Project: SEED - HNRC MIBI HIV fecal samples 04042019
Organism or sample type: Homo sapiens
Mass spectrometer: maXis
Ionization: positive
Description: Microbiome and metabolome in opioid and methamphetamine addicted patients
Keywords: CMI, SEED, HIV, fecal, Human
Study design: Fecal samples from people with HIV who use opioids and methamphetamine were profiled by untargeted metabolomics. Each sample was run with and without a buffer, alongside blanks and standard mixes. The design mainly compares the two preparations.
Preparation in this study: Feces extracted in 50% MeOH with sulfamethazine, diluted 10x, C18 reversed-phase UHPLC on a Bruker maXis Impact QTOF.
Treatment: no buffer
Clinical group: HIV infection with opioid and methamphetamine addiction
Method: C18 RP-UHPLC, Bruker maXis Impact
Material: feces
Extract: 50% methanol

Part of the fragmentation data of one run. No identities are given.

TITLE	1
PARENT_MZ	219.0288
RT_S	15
m/z & intensity (%) \\
148.0627 & 100 \\
160.0623 & 31 \\
136.0624 & 13 \\
119.0351 & 11 \\
129.0047 & 11 \\
202.1099 & 11 \\
149.0654 & 7 \\
101.0092 & 5 \\
185.0809 & 5 \\
143.0199 & 4 \\
162.0793 & 4 \\
163.0125 & 4 \\
84.0803 & 4 \\
121.0516 & 3 \\
82.9979 & 3 \\
113.0098 & 3 \\
160.1354 & 3 \\
147.0156 & 3 \\
171.0261 & 3 \\
131.0183 & 2 \\
160.0955 & 2 \\
153.0206 & 2 \\
186.0779 & 2 \\
159.0669 & 2 \\
155.0191 & 2 \\
126.0926 & 2 \\
150.0159 & 2 \\
135.0027 & 2 \\
126.0267 & 2 \\
131.0025 & 2 \\
161.0674 & 2 \\
70.0663 & 2 \\
130.0876 & 2 \\
144.1031 & 2 \\
154.0858 & 2 \\
128.0719 & 2 \\
$$$$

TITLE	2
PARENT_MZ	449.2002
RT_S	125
m/z & intensity (%) \\
449.2010 & 100 \\
213.0752 & 11 \\
195.0675 & 10 \\
129.1067 & 6 \\
155.0670 & 4 \\
218.1482 & 4 \\
$$$$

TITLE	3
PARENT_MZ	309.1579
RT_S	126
m/z & intensity (%) \\
275.0930 & 100 \\
225.0771 & 91 \\
181.0506 & 66 \\
231.0665 & 50 \\
129.0274 & 44 \\
260.0674 & 32 \\
276.0966 & 25 \\
173.0531 & 24 \\
151.0393 & 24 \\
182.0528 & 10 \\
226.0807 & 10 \\
280.1214 & 9 \\
132.0417 & 9 \\
169.0583 & 8 \\
104.1091 & 8 \\
188.0430 & 8 \\
242.0626 & 7 \\
123.0399 & 7 \\
184.0620 & 7 \\
232.0671 & 7 \\
259.0649 & 6 \\
220.0392 & 6 \\
86.0973 & 5 \\
138.0333 & 5 \\
141.0698 & 5 \\
275.0532 & 5 \\
300.1030 & 4 \\
146.0351 & 4 \\
147.0373 & 4 \\
175.0592 & 4 \\
214.0643 & 4 \\
211.0743 & 4 \\
272.1100 & 4 \\
152.0766 & 4 \\
142.0446 & 4 \\
154.0625 & 4 \\
$$$$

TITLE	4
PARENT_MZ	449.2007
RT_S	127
m/z & intensity (%) \\
449.2018 & 100 \\
213.0757 & 13 \\
195.0654 & 13 \\
255.0943 & 4 \\
214.0789 & 4 \\
$$$$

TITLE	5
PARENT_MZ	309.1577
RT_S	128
m/z & intensity (%) \\
275.0927 & 100 \\
225.0764 & 84 \\
181.0504 & 73 \\
129.0264 & 37 \\
173.0531 & 30 \\
231.0672 & 27 \\
151.0390 & 26 \\
260.0677 & 21 \\
276.0955 & 17 \\
104.1075 & 10 \\
182.0504 & 10 \\
226.0796 & 8 \\
280.1212 & 8 \\
146.0364 & 6 \\
170.0407 & 6 \\
242.0603 & 5 \\
263.0757 & 5 \\
274.0464 & 5 \\
160.0516 & 4 \\
216.0404 & 4 \\
132.0538 & 4 \\
214.0694 & 4 \\
169.0552 & 4 \\
175.1203 & 4 \\
139.0267 & 4 \\
261.0726 & 4 \\
272.1693 & 4 \\
157.0659 & 4 \\
154.0666 & 3 \\
220.0415 & 3 \\
243.0617 & 3 \\
203.0758 & 3 \\
232.0657 & 3 \\
245.0583 & 3 \\
152.0427 & 3 \\
170.0721 & 3 \\
$$$$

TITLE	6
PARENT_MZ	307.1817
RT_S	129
m/z & intensity (%) \\
275.0926 & 100 \\
181.0499 & 86 \\
225.0772 & 78 \\
129.0268 & 34 \\
231.0663 & 33 \\
151.0402 & 26 \\
173.0534 & 25 \\
260.0696 & 24 \\
276.0965 & 13 \\
182.0533 & 11 \\
220.0366 & 10 \\
86.0982 & 8 \\
226.0823 & 7 \\
242.0589 & 7 \\
112.0865 & 6 \\
188.0471 & 5 \\
232.0686 & 5 \\
280.1231 & 5 \\
235.0760 & 5 \\
305.1535 & 5 \\
140.0876 & 4 \\
250.0616 & 4 \\
243.0674 & 4 \\
259.0553 & 4 \\
128.0644 & 4 \\
153.0531 & 4 \\
216.0456 & 4 \\
214.0689 & 4 \\
202.0634 & 4 \\
291.0622 & 4 \\
95.0475 & 4 \\
132.0397 & 4 \\
283.0550 & 4 \\
203.0395 & 3 \\
191.0712 & 3 \\
126.0677 & 3 \\
$$$$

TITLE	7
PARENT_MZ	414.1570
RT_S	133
m/z & intensity (%) \\
275.1276 & 100 \\
414.1543 & 53 \\
276.1297 & 30 \\
235.1330 & 15 \\
149.0958 & 12 \\
277.1351 & 7 \\
215.1404 & 6 \\
280.1929 & 6 \\
131.0858 & 5 \\
236.1356 & 5 \\
128.0717 & 5 \\
237.1483 & 5 \\
355.0827 & 5 \\
257.1190 & 4 \\
86.0972 & 4 \\
136.0632 & 4 \\
$$$$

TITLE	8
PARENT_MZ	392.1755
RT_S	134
m/z & intensity (%) \\
312.2197 & 100 \\
253.1443 & 55 \\
191.1087 & 26 \\
120.0828 & 22 \\
235.1335 & 19 \\
313.2207 & 16 \\
254.1462 & 10 \\
167.1067 & 9 \\
135.0807 & 8 \\
131.0881 & 7 \\
155.0889 & 7 \\
147.0809 & 7 \\
279.0920 & 7 \\
227.1036 & 6 \\
314.2325 & 6 \\
70.0668 & 5 \\
$$$$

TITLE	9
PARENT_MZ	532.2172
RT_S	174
m/z & intensity (%) \\
473.1455 & 100 \\
474.1477 & 26 \\
275.0927 & 18 \\
173.1288 & 13 \\
231.0654 & 11 \\
265.0881 & 9 \\
297.1120 & 8 \\
325.1046 & 6 \\
342.1128 & 5 \\
110.0712 & 5 \\
251.0917 & 5 \\
84.0816 & 4 \\
532.2161 & 4 \\
136.0746 & 4 \\
226.1192 & 4 \\
201.1243 & 3 \\
293.0817 & 3 \\
357.1364 & 3 \\
128.1082 & 3 \\
86.0944 & 3 \\
475.1495 & 3 \\
302.1036 & 3 \\
120.0817 & 3 \\
351.0839 & 3 \\
187.1097 & 3 \\
89.0244 & 3 \\
530.2114 & 3 \\
187.1448 & 2 \\
174.1332 & 2 \\
298.1149 & 2 \\
260.0727 & 2 \\
287.1014 & 2 \\
130.0869 & 2 \\
320.0879 & 2 \\
319.0760 & 2 \\
234.0614 & 2 \\
$$$$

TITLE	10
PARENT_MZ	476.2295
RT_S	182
m/z & intensity (%) \\
221.0818 & 100 \\
177.0558 & 12 \\
222.0849 & 12 \\
417.1530 & 6 \\
145.0306 & 4 \\
86.0978 & 2 \\
120.0810 & 2 \\
129.1038 & 2 \\
476.2297 & 2 \\
223.0866 & 2 \\
136.0759 & 2 \\
110.0711 & 1 \\
166.0882 & 1 \\
206.0601 & 1 \\
265.1531 & 1 \\
418.1575 & 1 \\
146.0634 & 1 \\
200.1318 & 1 \\
$$$$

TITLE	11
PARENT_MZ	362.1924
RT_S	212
m/z & intensity (%) \\
362.1917 & 100 \\
153.0183 & 89 \\
177.0562 & 86 \\
303.0865 & 75 \\
206.1192 & 55 \\
146.0983 & 51 \\
180.1018 & 50 \\
143.0017 & 49 \\
201.0144 & 49 \\
341.0364 & 49 \\
136.0770 & 45 \\
133.0848 & 39 \\
89.0573 & 39 \\
201.9815 & 36 \\
86.0964 & 31 \\
170.0597 & 30 \\
219.1394 & 29 \\
188.0716 & 29 \\
$$$$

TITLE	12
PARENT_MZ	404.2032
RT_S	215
m/z & intensity (%) \\
404.2033 & 100 \\
305.1551 & 16 \\
84.0807 & 16 \\
180.1013 & 15 \\
126.0900 & 14 \\
279.1382 & 14 \\
99.0427 & 14 \\
393.2133 & 13 \\
206.0802 & 11 \\
178.0870 & 11 \\
347.1711 & 11 \\
196.0920 & 10 \\
120.0828 & 9 \\
148.0764 & 9 \\
$$$$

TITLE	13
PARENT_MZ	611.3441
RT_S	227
m/z & intensity (%) \\
611.3434 & 100 \\
470.2648 & 85 \\
345.1814 & 79 \\
486.2604 & 60 \\
471.2692 & 37 \\
487.2645 & 24 \\
346.1838 & 10 \\
180.1011 & 9 \\
472.2712 & 6 \\
609.3008 & 6 \\
120.0817 & 6 \\
344.1720 & 5 \\
215.1425 & 5 \\
488.2687 & 5 \\
608.3214 & 5 \\
166.0871 & 5 \\
142.0875 & 4 \\
343.1661 & 3 \\
86.0962 & 3 \\
155.0708 & 3 \\
226.1198 & 3 \\
181.1037 & 3 \\
593.3455 & 3 \\
168.1021 & 3 \\
126.0927 & 3 \\
136.0759 & 3 \\
231.0987 & 3 \\
300.1548 & 3 \\
167.0900 & 3 \\
130.0861 & 3 \\
129.0677 & 3 \\
147.1151 & 3 \\
287.1452 & 3 \\
485.2494 & 3 \\
608.8099 & 3 \\
191.0789 & 3 \\
$$$$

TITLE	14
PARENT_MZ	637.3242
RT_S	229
m/z & intensity (%) \\
344.1739 & 100 \\
637.3232 & 37 \\
343.1665 & 36 \\
345.1779 & 23 \\
469.2580 & 16 \\
512.2393 & 14 \\
470.2610 & 5 \\
513.2455 & 4 \\
346.1798 & 3 \\
271.1462 & 2 \\
468.2514 & 2 \\
329.1519 & 1 \\
$$$$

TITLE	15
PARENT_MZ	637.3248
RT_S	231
m/z & intensity (%) \\
344.1743 & 100 \\
343.1666 & 37 \\
637.3234 & 31 \\
345.1786 & 20 \\
469.2558 & 16 \\
512.2399 & 11 \\
470.2637 & 6 \\
633.8417 & 5 \\
634.3397 & 4 \\
305.1477 & 4 \\
287.1400 & 3 \\
513.2417 & 3 \\
468.2452 & 3 \\
180.1037 & 3 \\
346.1803 & 2 \\
271.1438 & 2 \\
120.0826 & 2 \\
329.1539 & 2 \\
510.2216 & 2 \\
344.1123 & 1 \\
126.0920 & 1 \\
634.8470 & 1 \\
285.1581 & 1 \\
136.0755 & 1 \\
299.1722 & 1 \\
306.1549 & 1 \\
$$$$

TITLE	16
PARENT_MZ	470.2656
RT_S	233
m/z & intensity (%) \\
345.1819 & 100 \\
470.2651 & 42 \\
346.1847 & 20 \\
166.0872 & 17 \\
156.0774 & 16 \\
344.1724 & 13 \\
110.0721 & 11 \\
285.1602 & 10 \\
180.1031 & 9 \\
468.3060 & 5 \\
126.0918 & 5 \\
272.1539 & 3 \\
152.0714 & 2 \\
468.2473 & 2 \\
347.1855 & 2 \\
83.0850 & 2 \\
167.0919 & 2 \\
343.1635 & 2 \\
303.1707 & 2 \\
124.0765 & 2 \\
286.1608 & 2 \\
194.0850 & 2 \\
181.1067 & 1 \\
182.0905 & 1 \\
327.1735 & 1 \\
178.0886 & 1 \\
213.1410 & 1 \\
111.0762 & 1 \\
120.0810 & 1 \\
138.0901 & 1 \\
$$$$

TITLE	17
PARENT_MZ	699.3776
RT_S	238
m/z & intensity (%) \\
699.3772 & 100 \\
696.3645 & 13 \\
133.0864 & 12 \\
696.8713 & 12 \\
393.2091 & 6 \\
697.3235 & 6 \\
697.3632 & 5 \\
120.0804 & 5 \\
349.1833 & 4 \\
126.0955 & 4 \\
159.0889 & 4 \\
481.2584 & 4 \\
180.1045 & 3 \\
437.2303 & 3 \\
525.2931 & 3 \\
89.0612 & 3 \\
86.0935 & 3 \\
169.0979 & 2 \\
305.1628 & 2 \\
195.1264 & 2 \\
685.3556 & 2 \\
287.1489 & 2 \\
217.1045 & 2 \\
185.1317 & 2 \\
571.2988 & 2 \\
155.0778 & 2 \\
179.0712 & 2 \\
334.1606 & 2 \\
355.1711 & 2 \\
411.1025 & 2 \\
116.0695 & 2 \\
173.0899 & 2 \\
$$$$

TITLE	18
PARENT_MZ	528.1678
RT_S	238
m/z & intensity (%) \\
334.1075 & 100 \\
319.0861 & 30 \\
335.1107 & 26 \\
180.1041 & 15 \\
116.0732 & 8 \\
304.0677 & 7 \\
126.0937 & 7 \\
336.1189 & 6 \\
320.0900 & 6 \\
197.1303 & 5 \\
341.1217 & 5 \\
148.1194 & 4 \\
147.1174 & 4 \\
291.1730 & 4 \\
110.0740 & 4 \\
202.0836 & 4 \\
290.0817 & 4 \\
168.1040 & 4 \\
525.3188 & 4 \\
528.1708 & 4 \\
201.0987 & 4 \\
84.0806 & 3 \\
220.0896 & 3 \\
280.0943 & 3 \\
128.0652 & 3 \\
107.0880 & 3 \\
141.0667 & 3 \\
165.0903 & 3 \\
274.1111 & 3 \\
120.0832 & 3 \\
166.0895 & 3 \\
315.1577 & 3 \\
$$$$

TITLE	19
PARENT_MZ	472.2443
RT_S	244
m/z & intensity (%) \\
180.1032 & 100 \\
336.1252 & 30 \\
347.1618 & 19 \\
303.1721 & 16 \\
181.1048 & 14 \\
337.1263 & 8 \\
168.0667 & 7 \\
124.0770 & 5 \\
321.0981 & 4 \\
348.1658 & 4 \\
345.1855 & 4 \\
304.1758 & 4 \\
168.1024 & 3 \\
469.3077 & 3 \\
246.0770 & 3 \\
126.0915 & 3 \\
271.1057 & 3 \\
320.0869 & 3 \\
138.0932 & 3 \\
156.0795 & 2 \\
470.2896 & 2 \\
389.2775 & 2 \\
391.3114 & 2 \\
293.0944 & 2 \\
349.1114 & 2 \\
258.1171 & 2 \\
441.2387 & 2 \\
167.0818 & 2 \\
180.0607 & 2 \\
166.0893 & 2 \\
$$$$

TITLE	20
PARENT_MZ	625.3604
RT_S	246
m/z & intensity (%) \\
622.0290 & 100 \\
468.2500 & 40 \\
593.3344 & 33 \\
623.0323 & 25 \\
344.1743 & 19 \\
469.2537 & 15 \\
594.3363 & 13 \\
540.0070 & 12 \\
343.1659 & 6 \\
301.1567 & 5 \\
477.9903 & 5 \\
345.1789 & 4 \\
558.0182 & 3 \\
595.3403 & 3 \\
455.9881 & 3 \\
329.1509 & 3 \\
470.2603 & 3 \\
475.9957 & 3 \\
393.9717 & 2 \\
541.0103 & 2 \\
415.9725 & 2 \\
413.9790 & 2 \\
466.2383 & 1 \\
331.9549 & 1 \\
180.1026 & 1 \\
289.1578 & 1 \\
467.2407 & 1 \\
289.9451 & 1 \\
290.9297 & 1 \\
351.9606 & 1 \\
$$$$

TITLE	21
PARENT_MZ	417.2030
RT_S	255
m/z & intensity (%) \\
292.1191 & 100 \\
232.0985 & 37 \\
293.1228 & 18 \\
417.2032 & 10 \\
218.0820 & 8 \\
274.1083 & 7 \\
233.1001 & 6 \\
180.1025 & 6 \\
126.0929 & 5 \\
204.1054 & 5 \\
83.0857 & 5 \\
294.1249 & 5 \\
219.0889 & 5 \\
220.0983 & 4 \\
162.0926 & 4 \\
295.1460 & 4 \\
275.1155 & 4 \\
193.1102 & 4 \\
176.1050 & 3 \\
133.0908 & 3 \\
236.1306 & 3 \\
246.1123 & 3 \\
264.1266 & 3 \\
250.1062 & 2 \\
214.0928 & 2 \\
221.1102 & 2 \\
194.1145 & 2 \\
134.0991 & 2 \\
178.0862 & 2 \\
192.1005 & 2 \\
206.0805 & 2 \\
190.0862 & 2 \\
108.0824 & 2 \\
188.1097 & 2 \\
247.1159 & 2 \\
231.0905 & 2 \\
$$$$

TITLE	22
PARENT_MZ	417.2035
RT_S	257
m/z & intensity (%) \\
292.1186 & 100 \\
232.0965 & 40 \\
293.1215 & 20 \\
126.0920 & 17 \\
295.1454 & 12 \\
180.1034 & 12 \\
83.0874 & 10 \\
264.1230 & 10 \\
162.0935 & 10 \\
274.1082 & 9 \\
220.0993 & 8 \\
417.2058 & 7 \\
204.1050 & 7 \\
218.0831 & 6 \\
150.0945 & 6 \\
218.1194 & 6 \\
275.1115 & 5 \\
233.1029 & 5 \\
344.1698 & 5 \\
294.1267 & 5 \\
166.0885 & 5 \\
415.2020 & 5 \\
277.0819 & 5 \\
148.0799 & 5 \\
192.1036 & 5 \\
221.1061 & 5 \\
111.0789 & 4 \\
133.0912 & 4 \\
160.0770 & 4 \\
$$$$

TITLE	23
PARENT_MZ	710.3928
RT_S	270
m/z & intensity (%) \\
710.3894 & 100 \\
585.3080 & 34 \\
707.3808 & 28 \\
586.3162 & 19 \\
708.3879 & 17 \\
293.1301 & 14 \\
369.2226 & 11 \\
460.2320 & 8 \\
582.3013 & 7 \\
315.1662 & 5 \\
129.1032 & 5 \\
583.3451 & 4 \\
593.3312 & 4 \\
343.1649 & 4 \\
180.1027 & 4 \\
458.2144 & 4 \\
415.1852 & 4 \\
459.2068 & 3 \\
595.3473 & 3 \\
294.1027 & 3 \\
492.2471 & 3 \\
461.2256 & 3 \\
583.2784 & 3 \\
511.2787 & 3 \\
706.3759 & 3 \\
594.3406 & 3 \\
525.2867 & 3 \\
587.3085 & 3 \\
136.0755 & 3 \\
400.2181 & 3 \\
379.1691 & 3 \\
587.2643 & 3 \\
417.2032 & 3 \\
470.2652 & 3 \\
194.1221 & 2 \\
546.2548 & 2 \\
$$$$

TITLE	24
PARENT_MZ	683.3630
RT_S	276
m/z & intensity (%) \\
266.1038 & 100 \\
268.1183 & 59 \\
303.1732 & 39 \\
194.1189 & 34 \\
232.0988 & 29 \\
333.1839 & 25 \\
319.2037 & 25 \\
293.1885 & 24 \\
250.1092 & 24 \\
204.1023 & 23 \\
393.2038 & 21 \\
631.3430 & 19 \\
595.3508 & 17 \\
267.1062 & 15 \\
168.1030 & 14 \\
632.3514 & 13 \\
391.1860 & 12 \\
357.1844 & 12 \\
470.2714 & 11 \\
375.1924 & 10 \\
180.1030 & 10 \\
86.0967 & 9 \\
220.0957 & 9 \\
195.1217 & 8 \\
335.1934 & 8 \\
320.2040 & 8 \\
329.1899 & 7 \\
649.3568 & 7 \\
506.2576 & 7 \\
176.1105 & 7 \\
294.1879 & 6 \\
394.2109 & 6 \\
681.3577 & 6 \\
392.1937 & 5 \\
304.1741 & 5 \\
178.0881 & 5 \\
$$$$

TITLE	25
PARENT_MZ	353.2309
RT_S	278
m/z & intensity (%) \\
353.2286 & 100 \\
251.0969 & 14 \\
145.1021 & 14 \\
135.1193 & 12 \\
159.1173 & 11 \\
287.1183 & 11 \\
131.0880 & 10 \\
95.0876 & 10 \\
269.1108 & 9 \\
133.1039 & 8 \\
109.1004 & 7 \\
213.1652 & 6 \\
147.1182 & 6 \\
99.0476 & 6 \\
149.1020 & 6 \\
107.0883 & 5 \\
$$$$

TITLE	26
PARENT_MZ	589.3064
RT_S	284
m/z & intensity (%) \\
421.2364 & 100 \\
420.2305 & 70 \\
422.2383 & 34 \\
406.2130 & 30 \\
589.3068 & 20 \\
423.2468 & 11 \\
407.2089 & 11 \\
346.1964 & 10 \\
466.2349 & 10 \\
464.2192 & 8 \\
370.1925 & 6 \\
255.1524 & 6 \\
493.3268 & 5 \\
558.0223 & 5 \\
371.1872 & 5 \\
157.1032 & 5 \\
107.0503 & 4 \\
156.0715 & 4 \\
586.2960 & 4 \\
587.3312 & 4 \\
362.2249 & 4 \\
$$$$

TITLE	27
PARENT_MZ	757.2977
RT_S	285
m/z & intensity (%) \\
632.2142 & 100 \\
395.2346 & 96 \\
270.1508 & 78 \\
303.1707 & 78 \\
280.1346 & 74 \\
633.2141 & 45 \\
595.3484 & 42 \\
757.2950 & 40 \\
470.2639 & 37 \\
396.2372 & 23 \\
330.0981 & 22 \\
281.1372 & 18 \\
596.3509 & 18 \\
271.1548 & 17 \\
614.2018 & 16 \\
252.1405 & 15 \\
304.1746 & 15 \\
210.1259 & 12 \\
405.2210 & 12 \\
342.1361 & 11 \\
471.2674 & 11 \\
455.1854 & 10 \\
377.2239 & 9 \\
335.2081 & 8 \\
572.3138 & 8 \\
331.1063 & 7 \\
304.1208 & 7 \\
378.2297 & 7 \\
343.1432 & 7 \\
634.2167 & 6 \\
597.3556 & 6 \\
615.2000 & 6 \\
617.3279 & 6 \\
168.1028 & 6 \\
299.1325 & 6 \\
345.1810 & 6 \\
$$$$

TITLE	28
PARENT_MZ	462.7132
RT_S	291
m/z & intensity (%) \\
336.1242 & 100 \\
337.1274 & 30 \\
321.0998 & 24 \\
297.1236 & 22 \\
320.0932 & 11 \\
298.1295 & 8 \\
306.0779 & 8 \\
126.0939 & 6 \\
322.1083 & 6 \\
83.0876 & 5 \\
292.0956 & 5 \\
339.1372 & 4 \\
338.1277 & 4 \\
460.2816 & 3 \\
304.1029 & 3 \\
267.1116 & 3 \\
278.0858 & 3 \\
301.1501 & 3 \\
$$$$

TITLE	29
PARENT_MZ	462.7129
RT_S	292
m/z & intensity (%) \\
336.1247 & 100 \\
321.0992 & 31 \\
337.1264 & 31 \\
297.1248 & 21 \\
292.0988 & 11 \\
338.1255 & 10 \\
320.0943 & 8 \\
331.1692 & 5 \\
271.2096 & 5 \\
298.1285 & 5 \\
334.1072 & 5 \\
157.1023 & 5 \\
269.1884 & 4 \\
147.1181 & 4 \\
306.0811 & 4 \\
253.1963 & 4 \\
346.1918 & 3 \\
251.1164 & 3 \\
168.1086 & 3 \\
$$$$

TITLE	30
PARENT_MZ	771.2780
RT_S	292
m/z & intensity (%) \\
646.1935 & 100 \\
771.2788 & 62 \\
330.0979 & 49 \\
647.1954 & 46 \\
136.0752 & 13 \\
769.2601 & 13 \\
455.1835 & 12 \\
595.3481 & 12 \\
304.1186 & 10 \\
463.1031 & 10 \\
628.1844 & 10 \\
206.0810 & 9 \\
769.4445 & 8 \\
129.1037 & 8 \\
180.1022 & 8 \\
648.1946 & 8 \\
84.0822 & 7 \\
449.0849 & 7 \\
126.0911 & 7 \\
155.0697 & 7 \\
435.1189 & 7 \\
629.1771 & 7 \\
168.1017 & 6 \\
661.3020 & 6 \\
646.3384 & 6 \\
137.0600 & 6 \\
477.0835 & 5 \\
481.1382 & 5 \\
542.2952 & 5 \\
629.2291 & 5 \\
616.1900 & 5 \\
$$$$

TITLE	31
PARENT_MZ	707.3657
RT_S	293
m/z & intensity (%) \\
707.3649 & 100 \\
582.2830 & 43 \\
595.3484 & 21 \\
457.1981 & 20 \\
583.2847 & 16 \\
439.1878 & 15 \\
290.1037 & 13 \\
470.2673 & 11 \\
564.2726 & 10 \\
397.1781 & 7 \\
596.3519 & 7 \\
458.2016 & 5 \\
522.2598 & 5 \\
345.1826 & 5 \\
546.2606 & 4 \\
440.1894 & 4 \\
421.1778 & 4 \\
504.2473 & 4 \\
292.1178 & 4 \\
580.2646 & 4 \\
291.1075 & 4 \\
584.2883 & 3 \\
471.2680 & 3 \\
565.2785 & 3 \\
689.3513 & 3 \\
344.1726 & 3 \\
379.1659 & 3 \\
417.2009 & 2 \\
671.3483 & 2 \\
343.1678 & 2 \\
150.0928 & 2 \\
126.0925 & 2 \\
705.3495 & 2 \\
547.2576 & 2 \\
415.1885 & 2 \\
275.1781 & 2 \\
$$$$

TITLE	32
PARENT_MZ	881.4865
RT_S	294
m/z & intensity (%) \\
881.4816 & 100 \\
466.2332 & 31 \\
758.4145 & 17 \\
756.3873 & 17 \\
155.0704 & 16 \\
343.1637 & 13 \\
879.4630 & 13 \\
468.2463 & 11 \\
467.2356 & 11 \\
595.3553 & 10 \\
759.4044 & 9 \\
593.3395 & 9 \\
760.4238 & 8 \\
473.2720 & 8 \\
591.3187 & 7 \\
592.3327 & 7 \\
757.4088 & 6 \\
180.1031 & 6 \\
559.1710 & 6 \\
470.2774 & 6 \\
159.0956 & 6 \\
204.0870 & 6 \\
173.0829 & 5 \\
141.0532 & 5 \\
316.1960 & 5 \\
360.1943 & 5 \\
716.8694 & 5 \\
878.4028 & 5 \\
596.3507 & 5 \\
86.0973 & 4 \\
99.0422 & 4 \\
110.0752 & 4 \\
631.3121 & 4 \\
126.0901 & 4 \\
215.1390 & 4 \\
$$$$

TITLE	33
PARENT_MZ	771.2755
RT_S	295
m/z & intensity (%) \\
646.1931 & 100 \\
771.2765 & 42 \\
647.1949 & 40 \\
330.0984 & 30 \\
455.1823 & 10 \\
331.1005 & 8 \\
303.1725 & 8 \\
648.1912 & 7 \\
628.1849 & 7 \\
180.1028 & 6 \\
304.1223 & 6 \\
769.2590 & 6 \\
328.0814 & 6 \\
136.0773 & 6 \\
126.0923 & 5 \\
629.1844 & 5 \\
456.1878 & 5 \\
449.0832 & 4 \\
110.0723 & 4 \\
479.1980 & 3 \\
255.0671 & 3 \\
595.3550 & 3 \\
354.0987 & 3 \\
208.0926 & 3 \\
647.3280 & 3 \\
129.1034 & 3 \\
769.4593 & 2 \\
$$$$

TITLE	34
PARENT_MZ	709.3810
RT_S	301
m/z & intensity (%) \\
292.1192 & 100 \\
595.3485 & 72 \\
470.2672 & 45 \\
596.3524 & 32 \\
417.2034 & 21 \\
471.2698 & 16 \\
345.1812 & 15 \\
293.1225 & 14 \\
597.3533 & 6 \\
418.2036 & 6 \\
294.1246 & 4 \\
472.2805 & 3 \\
346.1877 & 3 \\
274.1113 & 3 \\
168.1032 & 2 \\
126.0942 & 2 \\
166.0861 & 2 \\
86.0964 & 2 \\
419.2134 & 2 \\
707.3899 & 1 \\
162.0950 & 1 \\
289.1182 & 1 \\
344.1638 & 1 \\
129.1052 & 1 \\
293.1867 & 1 \\
155.0715 & 1 \\
206.0815 & 1 \\
264.1233 & 1 \\
598.3486 & 1 \\
301.1623 & 1 \\
$$$$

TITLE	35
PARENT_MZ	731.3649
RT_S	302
m/z & intensity (%) \\
617.3323 & 100 \\
439.1855 & 72 \\
618.3331 & 30 \\
492.2531 & 25 \\
440.1840 & 17 \\
327.1690 & 14 \\
603.2890 & 11 \\
202.0873 & 11 \\
315.1702 & 10 \\
493.2453 & 8 \\
619.3279 & 7 \\
314.0999 & 7 \\
604.2977 & 6 \\
585.2850 & 6 \\
728.3822 & 6 \\
477.2070 & 5 \\
473.3230 & 5 \\
441.1997 & 5 \\
203.0960 & 5 \\
343.1654 & 5 \\
190.0892 & 4 \\
120.0789 & 4 \\
368.1635 & 4 \\
$$$$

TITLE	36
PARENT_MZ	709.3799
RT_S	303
m/z & intensity (%) \\
292.1190 & 100 \\
595.3511 & 34 \\
596.3533 & 21 \\
293.1229 & 18 \\
470.2662 & 18 \\
417.2033 & 17 \\
345.1914 & 7 \\
471.2694 & 6 \\
294.1201 & 4 \\
593.3232 & 4 \\
418.2052 & 4 \\
136.0769 & 3 \\
86.0991 & 3 \\
301.1519 & 3 \\
168.1046 & 3 \\
597.3702 & 3 \\
468.2510 & 3 \\
214.1210 & 3 \\
344.1753 & 2 \\
274.1109 & 2 \\
129.1009 & 2 \\
102.0555 & 2 \\
84.0826 & 2 \\
595.2831 & 2 \\
291.1312 & 2 \\
441.1614 & 2 \\
262.1065 & 2 \\
166.0876 & 2 \\
$$$$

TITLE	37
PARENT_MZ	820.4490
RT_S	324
m/z & intensity (%) \\
820.4500 & 100 \\
774.4454 & 80 \\
775.4480 & 31 \\
510.2615 & 8 \\
649.3555 & 8 \\
155.0707 & 7 \\
776.4520 & 6 \\
413.2705 & 6 \\
385.1809 & 4 \\
802.4316 & 4 \\
129.1034 & 3 \\
197.1263 & 3 \\
435.2429 & 3 \\
693.3551 & 3 \\
343.1628 & 3 \\
403.1936 & 3 \\
595.3503 & 3 \\
695.3718 & 3 \\
338.1351 & 3 \\
136.0753 & 3 \\
433.3078 & 3 \\
774.3554 & 3 \\
508.2508 & 3 \\
493.2508 & 3 \\
$$$$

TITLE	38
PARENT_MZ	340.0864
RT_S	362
m/z & intensity (%) \\
160.0437 & 100 \\
190.0332 & 93 \\
186.0600 & 82 \\
191.0361 & 17 \\
158.0641 & 15 \\
180.0477 & 12 \\
120.0452 & 10 \\
126.0371 & 10 \\
161.0459 & 9 \\
100.0224 & 8 \\
187.0618 & 7 \\
192.0271 & 6 \\
162.0420 & 5 \\
220.0674 & 5 \\
132.0477 & 4 \\
70.9963 & 4 \\
188.0557 & 4 \\
222.0035 & 3 \\
178.0294 & 3 \\
205.0479 & 3 \\
94.0641 & 3 \\
224.0188 & 2 \\
159.0664 & 2 \\
93.0707 & 2 \\
127.0427 & 2 \\
114.0376 & 2 \\
$$$$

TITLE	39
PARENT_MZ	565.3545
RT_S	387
m/z & intensity (%) \\
565.3508 & 100 \\
563.3328 & 21 \\
155.0709 & 5 \\
$$$$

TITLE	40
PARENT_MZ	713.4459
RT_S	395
m/z & intensity (%) \\
713.4459 & 100 \\
$$$$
